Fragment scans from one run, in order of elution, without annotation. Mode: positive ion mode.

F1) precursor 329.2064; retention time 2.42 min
129.105 999
229.159 749
306.927 605
185.176 565
259.067 545
239.127 539
266.925 519
308.917 519
280.160 513
198.126 506
183.070 500
184.895 500
265.909 500
220.886 486
153.090 473
260.912 467
275.863 467
290.908 460
256.077 453
110.059 447
172.117 447
228.099 447
231.933 447
244.173 447
298.128 447
195.082 440
162.105 434
232.907 434
284.924 434
323.390 434
244.062 421
299.914 421
175.123 414
258.040 414
268.900 414
263.909 408

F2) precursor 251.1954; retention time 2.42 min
234.943 999
129.105 843
191.945 677
170.963 627
196.067 444
202.945 427
209.937 427
237.068 427
241.928 422
194.911 411
200.949 411
208.953 411
170.066 405
210.951 405
147.115 400
127.095 394
197.164 394
190.926 389
179.037 383
212.096 383
238.926 383
164.925 377
166.943 377
178.909 377
149.971 366
188.066 366
239.954 361
185.927 355
198.962 355
216.928 355
241.047 355
99.987 350
148.115 350
206.926 350
230.931 350
192.058 339

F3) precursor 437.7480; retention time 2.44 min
155.083 999
127.087 746
252.133 455
283.181 376
380.231 338
375.208 270
224.130 264
244.162 248
129.108 245
431.805 218
312.879 215
382.140 215
126.060 201
244.133 199
409.839 199
347.353 188
351.945 188
352.745 188
312.183 185
359.128 185
421.201 185
353.930 182
364.385 177
261.881 174
380.170 174
229.120 171
381.157 171
281.144 169
421.867 169
198.084 166
335.691 166
360.714 163
167.123 161
323.920 161
349.191 161
367.374 161

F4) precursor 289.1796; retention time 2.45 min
120.083 999
121.085 795
188.073 761
146.066 693
243.944 544
200.146 510
265.938 503
136.008 496
149.119 496
203.167 496
233.043 496
248.061 496
203.922 482
248.948 476
230.903 469
245.928 469
127.091 462
238.086 462
118.007 435
124.042 435
110.072 421
184.067 415
198.925 415
263.917 415
183.124 408
208.069 408
230.163 408
252.172 401
160.112 394
231.911 394
143.997 387
167.095 387
184.930 387
194.946 387
238.892 387
129.100 380

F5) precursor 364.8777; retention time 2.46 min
199.112 999
244.167 966
200.143 955
155.086 639
252.140 584
120.082 557
169.095 557
305.861 546
297.204 530
129.103 486
328.169 442
232.096 426
303.883 420
327.328 410
321.096 404
308.358 399
335.399 382
110.074 371
199.153 371
286.091 371
171.112 366
269.161 360
277.107 360
300.131 360
189.124 355
245.163 349
180.120 344
257.128 344
278.962 344
280.750 344
287.142 344
313.753 344
130.086 339
255.136 339
300.069 339
328.885 339

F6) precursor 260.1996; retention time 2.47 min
142.986 999
124.973 991
200.930 960
133.979 844
236.949 798
237.956 705
216.935 651
219.914 627
143.937 612
165.952 589
209.945 589
164.953 581
116.939 542
106.962 534
252.958 527
146.933 519
229.943 503
96.084 496
143.999 496
170.062 496
145.035 488
140.048 480
196.926 480
199.923 480
240.006 480
128.040 472
97.960 465
140.112 465
141.103 465
194.943 465
234.943 465
146.058 457
231.945 457
179.906 449
101.951 441
102.053 441

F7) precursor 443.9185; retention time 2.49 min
372.169 999
173.132 924
265.153 882
428.267 782
198.093 758
389.210 724
129.105 716
362.863 674
414.915 674
359.886 624
340.147 616
371.977 616
413.250 616
186.125 608
402.710 599
203.107 591
368.213 591
203.148 575
351.658 575
227.115 566
344.861 566
361.193 566
212.926 558
310.161 558
416.875 558
172.114 549
240.148 549
297.740 549
328.889 549
370.876 541
301.147 533
337.341 533
412.255 533
169.107 524
262.916 516
353.160 516

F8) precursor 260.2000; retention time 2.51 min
200.928 999
124.977 757
110.073 680
132.083 680
182.982 674
159.100 668
242.095 633
236.949 597
234.943 573
103.055 556
254.960 479
142.068 438
201.036 438
130.090 431
160.095 431
195.140 426
118.936 420
106.960 408
125.071 408
133.979 408
175.966 408
109.076 396
153.033 396
164.933 396
238.922 396
239.156 390
245.158 390
142.984 384
200.000 384
186.941 378
91.050 372
145.952 367
237.953 367
155.058 360
116.069 355
130.070 355

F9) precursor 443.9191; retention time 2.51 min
245.082 999
199.069 688
133.063 622
316.116 611
203.107 590
231.120 590
240.139 579
230.114 573
217.080 540
441.298 524
130.056 508
231.097 508
314.162 475
369.146 426
372.207 415
400.867 410
265.753 404
389.112 404
345.667 393
376.671 388
118.089 377
294.158 371
186.169 360
370.224 360
203.146 355
313.869 355
368.691 355
378.662 355
393.364 355
296.683 349
268.140 344
304.891 344
321.917 344
366.375 344
395.874 344
167.087 339

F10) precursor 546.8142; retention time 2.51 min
546.813 999
433.754 408
199.110 356
434.261 335
227.106 328
155.081 321
244.171 321
446.851 270
376.956 266
242.151 263
540.332 263
136.080 252
500.510 252
456.554 249
455.296 239
488.709 239
433.788 235
371.110 232
528.787 232
515.206 228
388.908 225
432.211 225
461.175 225
450.172 221
475.356 221
272.167 218
389.348 218
415.718 218
481.394 211
411.904 207
452.015 207
474.190 207
362.136 204
498.996 204
429.216 200
538.312 200

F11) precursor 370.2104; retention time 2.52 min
120.086 999
244.167 779
180.949 670
129.104 639
326.928 518
345.164 518
141.070 500
262.013 487
337.878 487
199.109 463
281.955 457
328.398 451
178.125 439
336.198 439
327.104 432
350.684 432
198.958 426
130.090 420
203.082 420
277.031 414
299.900 414
303.370 408
311.064 408
210.134 402
217.169 402
241.065 402
298.090 396
315.889 396
325.131 396
355.148 396
359.139 396
277.008 390
123.051 384
150.059 384
282.875 384
304.085 384

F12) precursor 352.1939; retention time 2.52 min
129.104 999
102.055 760
244.167 754
136.073 741
166.089 635
256.887 547
240.142 515
266.068 502
240.929 478
113.076 459
325.203 459
116.035 452
278.145 434
282.156 427
286.131 421
143.122 415
230.927 415
280.084 415
281.014 415
131.052 408
257.861 408
276.894 408
256.944 402
267.127 396
295.109 396
292.145 390
147.114 383
173.132 383
177.107 383
223.108 383
302.030 383
141.068 377
234.056 377
272.009 377
295.864 377
314.180 377

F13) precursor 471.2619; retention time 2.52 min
215.142 999
141.103 236
331.224 183
389.175 173
216.140 161
129.101 160
254.157 146
333.081 136
257.130 133
305.134 127
323.086 127
304.102 125
382.697 125
343.207 123
133.062 121
252.061 121
272.144 121
388.128 121
129.066 119
248.165 119
442.842 119
260.138 117
327.112 117
399.876 117
461.205 117
209.051 115
224.090 115
244.140 115
306.665 115
328.881 115
169.138 113
245.073 113
318.001 113
374.834 113
360.948 111
393.131 111

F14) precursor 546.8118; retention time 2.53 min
546.811 999
433.766 819
227.106 633
434.261 549
244.177 478
412.106 359
269.132 318
469.300 308
442.486 295
390.881 264
302.151 257
438.285 254
441.252 254
313.115 244
115.957 240
525.895 240
425.357 237
486.679 237
458.333 234
147.121 230
417.094 230
445.926 230
199.116 227
527.735 224
431.203 220
518.998 220
470.246 217
521.063 213
540.762 213
135.005 210
406.016 210
507.492 210
524.298 210
527.059 207
536.218 207
152.060 203

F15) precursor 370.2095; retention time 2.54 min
364.173 999
120.084 990
199.109 956
258.107 905
176.106 862
129.103 760
310.922 700
281.999 683
325.878 666
359.260 658
337.019 649
342.132 649
314.081 640
344.012 640
226.163 632
205.097 598
348.656 598
223.164 580
242.089 580
264.069 572
298.008 572
325.325 572
325.670 572
128.109 555
161.129 555
286.158 555
341.653 555
132.105 546
166.065 546
243.873 538
244.178 538
162.943 529
212.108 529
330.182 529
110.072 521
317.100 521

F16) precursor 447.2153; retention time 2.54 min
217.086 999
147.114 659
181.061 560
245.082 560
197.130 549
159.076 527
102.059 450
278.823 450
133.975 434
445.313 434
340.396 423
298.114 417
271.065 412
391.334 412
276.114 406
110.065 401
175.128 401
258.936 395
410.129 390
346.074 373
384.209 373
201.128 362
297.891 357
370.865 357
430.157 357
128.073 351
134.047 351
184.116 351
250.087 351
380.850 351
402.886 351
172.063 346
302.030 346
386.968 346
395.854 346
125.020 335

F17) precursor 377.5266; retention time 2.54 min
280.130 999
129.103 947
110.073 641
227.070 606
323.174 566
183.150 491
271.832 485
152.072 462
168.110 450
256.081 445
316.856 445
329.892 445
359.912 433
245.164 427
302.044 427
273.060 416
301.083 416
350.148 416
364.180 416
303.135 410
325.756 410
330.685 410
172.115 404
263.067 404
266.049 404
284.182 404
136.077 399
319.191 399
226.126 393
250.092 393
305.128 393
171.082 387
258.110 387
370.700 387
374.183 387
133.062 381

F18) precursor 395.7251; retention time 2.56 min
129.104 999
141.105 877
159.116 822
226.165 774
110.069 761
131.082 719
317.230 719
187.113 664
290.898 646
173.132 566
332.838 530
116.075 524
358.210 512
295.060 487
262.167 481
330.135 475
385.161 469
240.147 457
355.071 445
157.137 432
298.110 432
308.159 432
230.057 426
323.114 426
344.220 426
286.835 420
216.094 408
341.149 408
351.191 408
282.129 402
310.900 402
327.209 402
328.178 402
333.172 402
355.433 402
308.680 396

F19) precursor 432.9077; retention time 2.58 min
265.126 999
201.090 891
173.096 885
302.134 860
147.113 781
234.149 747
243.136 710
129.104 636
166.059 569
203.107 562
237.137 507
130.089 504
189.124 498
365.199 486
302.107 483
321.182 483
233.154 473
197.131 452
284.126 403
145.096 384
201.125 372
394.218 366
270.186 357
215.143 347
155.085 335
227.119 335
322.188 332
353.695 329
423.719 326
235.163 323
403.219 307
143.118 301
371.164 301
110.072 292
339.201 280
221.143 277

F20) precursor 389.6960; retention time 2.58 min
215.141 999
149.023 868
354.677 803
354.176 725
141.106 551
133.063 486
281.132 470
217.086 442
345.172 417
338.149 414
267.110 408
221.105 401
378.143 401
355.197 383
200.112 370
294.905 358
130.055 352
315.182 342
334.202 333
244.132 330
199.109 318
350.148 305
216.136 302
307.177 302
350.874 290
370.209 290
356.150 280
336.901 277
228.145 274
295.101 274
312.912 274
339.148 265
291.743 258
320.147 255
352.888 255
129.106 252

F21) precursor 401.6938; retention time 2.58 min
110.072 999
229.155 854
286.178 646
267.112 612
102.056 594
239.116 495
266.169 480
275.128 473
230.162 418
368.194 411
201.125 393
141.070 365
379.655 359
318.142 353
129.103 334
267.163 334
344.704 334
130.053 325
212.926 315
197.133 306
155.082 300
354.888 300
349.318 294
290.195 288
366.221 285
189.129 269
258.108 266
327.157 266
360.056 263
398.204 244
355.162 241
111.074 238
306.126 235
367.214 235
391.759 235
187.111 229

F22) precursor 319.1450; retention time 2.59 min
110.072 999
188.075 746
120.083 607
130.066 480
159.093 370
146.060 365
136.075 328
165.109 328
129.105 288
132.085 272
237.129 266
166.095 264
169.078 264
260.923 240
215.083 237
234.992 208
247.145 208
306.113 205
179.081 195
193.958 195
233.940 195
144.084 192
154.063 192
156.084 192
230.926 192
298.114 192
110.087 186
249.066 186
260.095 186
273.130 184
142.086 181
216.130 181
104.060 179
212.929 179
123.047 176
134.942 176

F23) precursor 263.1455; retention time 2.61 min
110.074 999
188.073 870
146.062 648
120.083 537
199.932 382
104.053 355
234.962 351
151.082 324
198.923 324
107.052 315
200.072 315
112.090 302
143.073 302
144.091 302
119.068 298
182.935 293
147.064 289
151.018 280
159.094 280
220.943 280
103.056 275
124.991 275
129.073 275
168.061 275
123.987 271
132.077 271
170.022 271
177.008 271
202.022 271
118.069 266
216.958 266
220.030 262
152.927 258
170.055 258
171.095 258
178.095 258

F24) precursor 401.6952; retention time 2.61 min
229.157 999
379.653 334
230.159 322
380.148 313
345.203 270
187.111 245
132.100 236
315.125 229
129.106 227
371.146 222
386.162 213
338.130 209
281.127 202
110.072 198
364.126 191
329.125 189
175.107 188
332.147 180
147.114 179
286.178 177
213.086 164
353.162 163
252.111 161
183.154 157
398.212 157
354.198 155
187.147 154
239.119 154
302.172 154
126.058 150
114.062 147
335.122 147
274.107 143
381.160 143
341.662 141
366.440 141

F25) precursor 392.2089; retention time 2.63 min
110.073 999
129.103 989
133.062 913
354.173 899
215.144 852
355.197 842
143.120 766
149.029 752
295.088 623
197.129 590
339.170 590
235.123 571
281.130 561
233.111 523
240.135 514
173.132 509
338.151 495
267.109 485
379.157 485
147.114 480
297.118 476
201.129 466
220.133 438
216.144 433
210.167 428
389.262 423
378.147 419
166.083 414
334.192 414
122.029 409
241.140 409
308.197 400
329.181 400
299.900 395
270.184 385
294.073 385

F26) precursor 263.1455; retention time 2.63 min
110.069 999
120.084 779
148.089 532
98.061 523
216.952 415
218.940 411
188.073 388
182.104 369
174.951 355
157.122 350
206.891 350
121.086 345
107.050 322
131.050 322
136.919 322
155.004 318
246.931 318
131.013 308
137.993 308
216.074 308
159.098 303
190.066 303
258.117 303
201.062 299
238.944 299
239.945 299
101.955 294
177.024 294
182.174 294
234.961 294
250.081 294
138.056 290
146.058 290
157.027 290
158.014 290
165.043 290

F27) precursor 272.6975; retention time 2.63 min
120.082 999
129.102 824
197.136 812
121.085 719
236.067 672
103.057 637
110.071 614
227.115 555
214.136 543
175.118 538
166.062 526
185.132 461
245.182 461
162.065 450
228.172 450
187.079 444
229.071 438
147.108 432
198.140 427
174.898 421
251.111 421
143.048 415
192.050 415
201.912 403
221.117 403
107.053 397
174.085 397
218.997 397
171.046 380
207.087 380
215.934 380
254.961 380
138.086 374
196.084 374
219.095 374
225.068 374

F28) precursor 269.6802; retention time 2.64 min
110.072 999
136.077 675
129.103 454
162.936 370
120.082 325
209.105 248
213.025 248
253.096 237
227.151 234
139.007 231
213.137 229
112.085 226
141.067 226
188.913 226
225.104 226
166.061 223
208.082 223
222.059 217
260.088 217
221.079 215
156.076 209
178.090 209
261.091 209
159.064 206
130.038 203
141.103 203
168.045 203
186.131 203
195.123 200
208.975 198
127.086 195
252.128 195

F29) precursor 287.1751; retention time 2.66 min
136.076 999
194.067 902
253.167 789
118.085 676
212.074 663
281.128 512
113.070 504
129.101 500
120.084 453
236.124 449
226.123 441
183.125 386
238.125 386
201.126 378
130.108 369
274.070 357
157.000 353
158.062 353
272.147 353
271.153 348
167.131 340
226.911 340
130.086 336
206.130 327
173.127 323
227.073 315
261.141 315
220.105 311
233.165 311
263.126 311
157.108 306
175.136 298
250.163 298
131.090 294
147.087 294
160.012 294

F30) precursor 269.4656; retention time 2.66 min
110.075 999
260.094 692
121.088 623
170.064 603
180.074 559
130.087 544
120.083 500
152.074 495
140.003 460
209.103 460
132.082 455
198.053 400
223.069 400
186.943 396
193.072 396
165.058 391
220.099 381
221.101 381
226.144 371
134.942 366
147.114 366
166.126 366
214.091 366
214.108 361
165.089 351
209.149 351
253.055 351
164.074 341
183.118 341
230.949 341
234.065 341
128.096 336
172.128 336
191.025 336
194.135 336
234.092 336

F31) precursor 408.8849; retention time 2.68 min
110.072 999
116.072 840
155.082 813
120.082 792
127.088 670
226.120 667
166.088 644
217.085 530
129.104 463
254.167 449
239.115 432
181.060 410
213.126 403
198.126 312
245.077 305
156.087 297
115.090 292
240.102 290
136.073 275
167.092 262
203.104 257
147.115 255
393.157 251
374.162 247
227.069 244
199.076 242
371.213 236
189.088 229
257.133 225
244.167 220
215.144 218
252.109 209
121.088 205
145.062 203
115.053 201
269.169 199

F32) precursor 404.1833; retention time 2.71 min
129.103 999
110.071 632
136.072 581
371.221 527
215.138 399
171.114 383
173.096 373
374.206 373
325.128 370
213.086 364
155.083 361
253.150 354
314.201 351
201.124 341
185.126 338
343.210 338
358.185 338
132.104 332
227.105 329
266.154 310
378.155 310
240.139 303
187.143 284
370.206 281
226.155 265
289.762 259
352.124 259
398.138 255
313.101 252
342.655 249
201.091 246
249.131 246
325.187 246
371.666 246
387.708 246
138.078 243

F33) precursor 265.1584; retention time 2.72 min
120.082 999
103.055 366
110.073 300
250.087 220
166.093 188
134.947 146
96.083 125
239.150 124
192.031 122
206.940 122
214.047 122
221.917 122
128.069 120
146.025 120
149.063 120
174.100 120
130.087 119
170.038 119
207.052 117
102.055 115
113.006 115
121.085 115
145.059 115
170.965 115
139.094 113
193.027 113
194.063 113
194.163 113
172.070 112
140.014 110
151.043 110
156.111 110
167.010 110
181.099 110
184.100 110
187.020 110

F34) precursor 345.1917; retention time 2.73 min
129.104 999
263.118 494
270.111 425
197.129 404
160.082 400
116.070 397
157.110 397
159.076 383
257.174 369
189.094 359
270.184 355
110.071 348
245.108 338
228.186 334
132.012 331
120.084 327
248.165 324
327.227 320
185.043 313
171.081 310
181.096 303
169.105 296
228.139 289
229.156 289
339.219 282
230.152 275
319.198 271
235.082 268
238.116 268
287.104 268
206.817 265
252.178 265
308.107 265
297.698 261
213.084 258
257.103 258

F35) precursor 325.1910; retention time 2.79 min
110.072 999
120.082 829
199.110 811
244.172 754
129.103 750
269.126 716
141.104 701
227.105 698
185.131 690
130.088 599
225.125 580
157.136 543
268.179 520
136.077 494
282.159 479
156.104 468
310.123 460
201.127 456
247.087 449
157.109 434
158.139 396
102.054 388
147.117 381
317.114 381
299.196 370
169.099 350
115.086 339
262.129 339
293.115 339
305.186 339
213.096 336
169.134 328
185.105 328
113.073 324
301.146 320
317.182 313

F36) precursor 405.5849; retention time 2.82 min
129.104 999
157.136 431
395.221 409
102.055 398
244.170 362
120.083 340
371.216 328
395.726 326
261.063 310
187.107 303
136.078 291
386.706 263
346.696 261
141.104 249
199.182 249
387.194 237
171.151 233
283.083 230
381.164 226
173.054 225
155.119 218
240.143 218
110.071 208
127.088 208
227.178 208
399.240 206
166.085 202
197.133 198
228.144 196
185.128 194
353.209 194
228.179 188
226.158 184
323.205 184
383.223 184
322.074 182

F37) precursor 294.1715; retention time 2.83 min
136.077 999
110.072 982
129.102 671
167.096 565
195.090 554
120.081 379
290.172 353
170.965 306
213.097 306
209.096 300
176.119 298
130.086 284
136.039 281
147.113 276
197.168 276
178.064 267
157.135 264
277.144 264
144.125 237
159.044 225
242.192 223
213.158 217
224.176 214
190.076 206
221.145 206
236.125 203
260.100 195
103.054 192
138.056 189
165.104 186
214.145 186
228.045 186
127.084 184
145.098 184
185.094 184
203.101 184

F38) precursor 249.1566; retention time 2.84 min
129.103 999
240.138 193
113.109 159
110.025 153
141.104 137
195.113 110
130.088 91
222.122 87
130.104 78
194.123 77
223.112 67
124.041 62
243.176 61
139.088 61
147.114 59
157.138 57
112.074 56
224.112 55
204.932 55
241.120 54
101.108 52
213.125 52
156.106 50
157.102 50
120.083 49
166.081 48
132.106 46
207.116 43
209.064 43
235.144 42
177.148 41
191.939 40
227.151 39
172.107 38
179.153 38
197.116 38

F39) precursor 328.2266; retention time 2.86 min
120.082 999
136.078 301
110.073 267
229.159 257
215.142 240
129.107 225
132.079 164
165.051 164
141.108 163
267.124 162
103.057 141
325.117 119
129.134 115
263.074 113
142.055 112
123.047 105
230.045 97
178.042 95
270.112 94
170.069 93
229.017 93
267.082 93
205.077 92
93.072 90
253.109 90
223.090 89
268.077 89
169.032 88
157.104 87
243.248 87
257.050 87
325.081 87
121.084 84
125.069 84
144.064 84
222.101 84

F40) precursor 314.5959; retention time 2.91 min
129.103 999
120.080 637
136.078 470
136.038 338
223.113 280
147.113 274
241.118 274
240.138 257
110.073 255
289.091 246
183.114 241
185.133 238
259.097 238
263.154 232
141.108 221
241.087 221
260.218 221
244.067 219
236.079 208
262.042 208
264.066 205
244.031 199
108.068 196
291.896 196
166.064 194
183.149 194
255.136 194
297.923 194
311.192 194
256.084 191
258.112 191
209.029 188
211.141 188
286.157 188
228.966 185
245.091 185

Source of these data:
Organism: Homo sapiens
Instrument: maXis
This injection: material: sputum; method: Bruker maXis qTOF, positive mode, LC-MS/MS; extract: ethyl acetate then methanol; clinical group: cystic fibrosis
Study: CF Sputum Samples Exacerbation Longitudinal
